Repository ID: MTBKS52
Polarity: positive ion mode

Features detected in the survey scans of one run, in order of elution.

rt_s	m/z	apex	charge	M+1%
480	101.505	4.1e0	-	-
481	100.510	2.2e1	-	-
481	155.977	4.1e0	-	-
482	158.003	2.1e1	-	-
482	113.015	9.2e0	-	-
482	153.982	6.1e0	-	-
482	275.896	5.1e0	-	-
483	638.228	2.6e1	-	-
483	165.986	9.1e0	-	-
483	126.959	7.1e0	-	-
483	137.984	4.1e0	-	-
483	127.974	3.0e0	-	-
483	112.516	1.1e1	-	-
484	154.991	1.7e1	-	-
484	114.969	1.2e1	-	-
484	287.888	3.0e0	-	-
484	160.966	3.0e0	-	-
484	112.521	1.0e1	-	-
484	282.220	3.0e0	-	-
485	130.010	9.1e0	-	-
485	110.521	3.0e0	-	-
486	140.993	1.1e1	-	-
486	147.969	7.1e0	-	-
486	139.990	2.0e1	-	-
486	169.978	1.5e1	-	-
486	171.998	1.4e1	-	-
486	143.042	6.1e0	-	-
487	102.015	6.9e0	-	-
487	143.960	1.6e1	-	-
487	181.153	6.1e0	-	-
488	111.522	1.4e1	-	-
488	130.016	1.0e1	-	-
488	117.935	7.9e0	-	-
489	110.019	3.0e1	-	-
489	113.014	5.1e0	-	-
489	140.956	3.0e0	-	-
490	101.507	4.1e0	-	-
491	111.982	2.7e1	-	-
492	112.958	1.3e1	-	-
492	100.010	7.3e0	-	-
492	115.966	2.1e1	-	-
493	117.931	1.0e1	-	-
493	113.018	6.4e0	-	-
493	137.959	5.1e0	-	-
493	199.987	1.0e1	-	-
493	153.123	3.0e0	-	-
494	228.199	3.2e1	-	-
494	303.900	1.2e1	-	-
494	108.961	3.0e0	-	-
495	211.170	8.1e0	-	-
495	102.034	6.1e0	-	-
495	114.972	1.4e1	-	-
495	111.520	1.4e1	-	-
496	158.007	2.3e1	-	-
496	100.010	7.3e0	-	-
496	153.013	5.1e0	-	-
497	241.893	1.9e1	-	-
497	236.931	7.5e0	-	-
497	151.970	7.1e0	-	-
497	242.873	5.1e0	-	-
498	139.987	2.1e1	-	-
498	144.989	5.1e0	-	-
499	262.847	5.1e0	-	-
499	228.198	2.7e1	-	-
499	111.983	2.3e1	-	-
500	154.996	1.8e1	-	-
500	184.984	1.4e1	-	-
500	143.955	1.4e1	-	-
501	112.517	8.1e0	-	-
502	102.133	6.1e0	-	-
502	636.225	9.1e0	-	-
503	113.016	1.1e1	-	-
503	138.979	3.0e0	-	-
503	159.969	2.0e1	-	-
503	157.087	5.1e0	-	-
503	175.164	3.0e0	-	-
504	141.962	4.3e1	-	-
504	139.991	1.6e1	-	-
504	140.999	1.2e1	-	-
504	149.952	7.1e0	-	-
505	165.982	8.1e0	-	-
506	102.128	5.1e0	-	-
506	110.022	2.5e1	-	-
507	169.975	1.5e1	-	-
507	112.960	1.3e1	-	-
508	109.018	4.1e0	-	-
508	100.955	4.1e0	-	-
509	156.971	1.4e1	-	-
509	145.939	1.3e1	-	-
509	228.192	1.0e1	-	-
509	114.075	7.1e0	-	-
509	144.993	4.1e0	-	-
509	565.282	3.0e0	-	-
510	101.014	3.0e0	-	-
510	241.885	1.8e1	-	-
510	115.970	1.4e1	-	-
510	127.969	4.1e0	-	-
511	154.991	1.9e1	-	-
511	156.965	1.5e1	-	-
511	110.019	3.0e1	-	-
